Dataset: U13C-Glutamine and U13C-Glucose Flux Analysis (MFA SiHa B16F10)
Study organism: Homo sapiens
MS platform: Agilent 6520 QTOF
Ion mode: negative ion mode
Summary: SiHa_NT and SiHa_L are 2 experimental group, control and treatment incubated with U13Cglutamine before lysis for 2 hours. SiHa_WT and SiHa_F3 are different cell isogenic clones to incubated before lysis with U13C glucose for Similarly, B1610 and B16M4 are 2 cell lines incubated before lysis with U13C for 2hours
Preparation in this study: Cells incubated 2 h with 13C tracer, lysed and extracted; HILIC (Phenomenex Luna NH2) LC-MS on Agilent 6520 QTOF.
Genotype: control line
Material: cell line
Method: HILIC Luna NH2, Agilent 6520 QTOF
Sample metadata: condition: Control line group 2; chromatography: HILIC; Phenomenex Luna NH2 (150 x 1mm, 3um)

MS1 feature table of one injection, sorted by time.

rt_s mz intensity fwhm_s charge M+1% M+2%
706 494.997 1.5e3 43 - - -
706 708.894 1.3e3 24 - - -
706 706.844 1.2e3 15 - - -
706 634.920 1.1e3 24 - - -
706 553.035 1.0e3 27 - - -
707 143.021 3.0e3 84 - - -
707 575.994 2.5e3 45 1 40 -
707 591.006 2.4e3 42 - - -
707 668.996 1.7e3 35 - - -
707 657.995 1.5e3 58 1 41 -
707 307.027 1.3e3 37 - - -
707 174.057 1.2e3 33 - - -
707 793.890 1.1e3 29 - - -
708 127.001 4.2e3 83 - - -
708 192.069 1.9e3 43 - - -
708 638.941 1.5e3 26 - - -
708 505.997 1.3e3 36 - - -
708 786.877 1.1e3 16 - - -
709 598.951 3.7e3 77 - - -
709 411.989 3.2e3 83 - - -
709 406.158 2.8e3 58 - - -
709 762.953 2.0e3 56 - - -
709 734.876 1.9e3 27 - - -
709 650.889 1.8e3 38 1 49 -
709 291.008 1.4e3 30 - - -
709 208.072 1.3e3 32 - - -
709 566.906 1.2e3 18 - - -
709 484.997 1.2e3 6 - - -
709 711.886 1.1e3 36 - - -
709 320.980 1.1e3 8 - - -
710 548.952 1.5e3 44 - - -
710 347.017 1.0e3 37 - - -
711 738.994 4.2e3 49 - - -
711 470.031 3.4e3 56 - - -
711 615.979 1.2e3 18 - - -
711 797.033 1.1e3 8 - - -
712 259.115 2.6e3 22 - - -
712 225.097 2.1e3 26 - - -
712 898.853 1.1e3 22 - - -
712 451.981 1.1e3 94 - - -
712 392.286 1.1e3 10 - - -
712 730.897 1.0e3 14 - - -
712 302.953 1.0e3 6 - - -
713 732.883 1.7e3 36 - - -
713 686.919 1.5e3 32 1 43 -
713 814.881 1.3e3 33 - - -
713 392.290 1.2e3 39 - - -
713 528.959 1.2e3 14 - - -
713 286.099 1.0e3 19 - - -
714 632.940 2.1e3 18 - - -
714 610.943 1.4e3 24 - - -
715 494.993 1.4e3 36 - - -
715 816.871 1.4e3 55 - - -
715 174.955 1.0e3 11 - - -
716 716.921 1.6e3 66 - - -
716 412.995 1.6e3 81 - - -
716 608.978 1.4e3 10 - - -
716 560.967 1.1e3 27 - - -
717 257.047 2.2e3 102 - - -
717 686.934 1.6e3 10 - - -
719 734.869 1.7e3 42 - - -
719 59.085 1.5e3 50 - - -
719 407.157 1.4e3 50 - - -
719 307.027 1.3e3 36 - - -
719 728.836 1.1e3 11 - - -
719 798.918 1.0e3 57 - - -
721 548.952 1.5e3 37 - - -
721 568.884 1.3e3 9 - - -
721 471.035 1.0e3 21 - - -
722 330.997 1.3e3 7 - - -
722 478.972 1.2e3 40 - - -
723 626.913 1.8e3 22 - - -
724 468.939 1.5e3 55 - - -
724 652.880 1.5e3 35 - - -
724 396.967 1.4e3 34 - - -
725 245.042 2.6e3 20 - - -
725 546.909 1.3e3 7 - - -
726 704.881 1.2e3 10 - - -
726 211.073 1.1e3 19 - - -
727 60.018 1.6e3 55 - - -
728 440.944 4.2e3 86 1 21 -
728 550.940 2.2e3 23 - - -
728 692.952 1.2e3 12 - - -
729 302.950 1.5e3 15 - - -
729 528.953 1.1e3 13 - - -
730 650.879 1.5e3 29 - - -
730 638.933 1.4e3 24 - - -
731 384.951 1.5e3 82 - - -
731 289.070 1.3e3 18 - - -
731 478.966 1.2e3 23 - - -
732 544.922 2.0e3 35 - - -
732 706.832 1.0e3 32 - - -
733 708.891 1.2e3 8 - - -
733 768.883 1.1e3 14 - - -
733 464.904 1.0e3 12 - - -
734 195.051 3.0e3 14 - - -
734 983.002 2.4e3 5 - - -
734 705.993 2.1e3 9 - - -
734 120.038 1.8e3 10 - - -
734 652.869 1.6e3 18 - - -
734 336.908 1.3e3 40 - - -
736 99.006 2.6e3 120 - - -
736 638.945 1.5e3 9 - - -
736 380.928 1.1e3 20 - - -
737 572.920 1.1e3 40 - - -
738 546.897 1.5e3 21 - - -
738 339.051 1.1e3 8 - - -
739 195.054 3.7e3 24 - - -
740 165.039 2.0e3 16 - - -
740 396.968 1.3e3 10 - - -
741 628.881 1.9e3 16 - - -
741 221.053 1.7e3 28 - - -
741 462.922 1.7e3 21 - - -
741 337.111 1.6e3 35 - - -
741 705.983 1.5e3 38 - - -
741 572.911 1.0e3 24 - - -
742 516.950 4.1e3 92 - - -
742 277.096 1.2e3 13 - - -
742 442.135 1.1e3 27 - - -
742 418.912 1.1e3 4 - - -
742 419.113 1.1e3 36 - - -
743 170.056 1.9e3 19 - - -
743 466.953 1.6e3 100 - - -
743 626.904 1.5e3 16 - - -
743 568.884 1.3e3 12 1 49 -
743 320.974 1.1e3 25 - - -
743 178.060 1.1e3 15 - - -
745 201.070 3.2e3 34 - - -
745 304.936 1.4e3 48 - - -
746 329.987 2.2e3 106 - - -
746 474.940 2.1e3 54 - - -
747 336.960 1.5e3 92 - - -
747 540.883 1.2e3 6 - - -
747 526.978 1.1e3 21 - - -
748 195.050 3.6e3 14 - - -
748 443.124 1.4e3 33 - - -
748 211.076 1.4e3 24 - - -
748 622.880 1.1e3 18 - - -
749 556.938 1.7e3 54 - - -
749 277.092 1.5e3 28 - - -
749 118.050 1.2e3 22 - - -
750 255.107 4.1e3 46 - - -
750 195.082 2.6e3 14 - - -
750 570.868 1.3e3 23 - - -
751 178.979 1.3e3 9 - - -
752 177.984 2.1e3 105 - - -
752 308.100 1.6e3 18 - - -
753 258.986 3.5e3 146 - - -
753 441.128 2.6e3 31 - - -
753 183.005 1.7e3 116 - - -
753 418.912 1.0e3 9 - - -
754 568.879 1.3e3 23 - - -
754 359.096 1.2e3 33 - - -
756 440.931 2.3e3 9 - - -
756 208.070 1.1e3 44 - - -
756 288.968 1.1e3 54 - - -
757 247.985 1.6e3 70 - - -
757 304.932 1.5e3 13 - - -
757 628.871 1.4e3 13 - - -
757 178.981 1.4e3 74 - - -
757 410.897 1.1e3 14 - - -
757 656.992 1.0e3 13 - - -
758 464.900 1.2e3 6 - - -
759 352.859 1.2e3 9 - - -
760 285.099 2.2e3 49 - - -
760 302.949 2.0e3 62 - - -
760 594.799 1.3e3 27 - - -
760 546.874 1.3e3 8 - - -
760 178.058 1.2e3 58 - - -
760 227.201 1.1e3 108 - - -
761 384.171 1.3e3 22 - - -
761 556.941 1.1e3 17 - - -
761 492.898 1.1e3 10 - - -
762 392.937 3.0e3 52 - - -
763 440.922 2.1e3 5 - - -
763 422.990 1.4e3 11 - - -
763 522.913 1.3e3 6 - - -
763 174.104 1.1e3 13 - - -
764 289.066 1.4e3 57 - - -
764 434.859 1.3e3 14 - - -
764 464.894 1.2e3 12 - - -
764 456.833 1.1e3 12 - - -
765 612.801 1.2e3 11 - - -
767 222.931 1.6e3 17 - - -
767 368.891 1.1e3 16 - - -
768 257.044 1.6e3 9 - - -
768 416.892 1.3e3 23 - - -
769 458.906 1.5e3 52 - - -
770 376.906 2.4e3 64 - - -
770 369.979 1.0e3 97 - - -
771 177.984 1.8e3 55 - - -
771 440.942 1.7e3 30 - - -
773 534.813 1.5e3 57 - - -
773 380.929 1.4e3 55 - - -
773 246.897 1.0e3 9 - - -
774 450.835 1.1e3 6 - - -
774 220.947 1.1e3 11 - - -
775 320.967 1.0e3 28 - - -
777 195.085 2.0e3 42 - - -
779 982.998 1.2e3 11 - - -
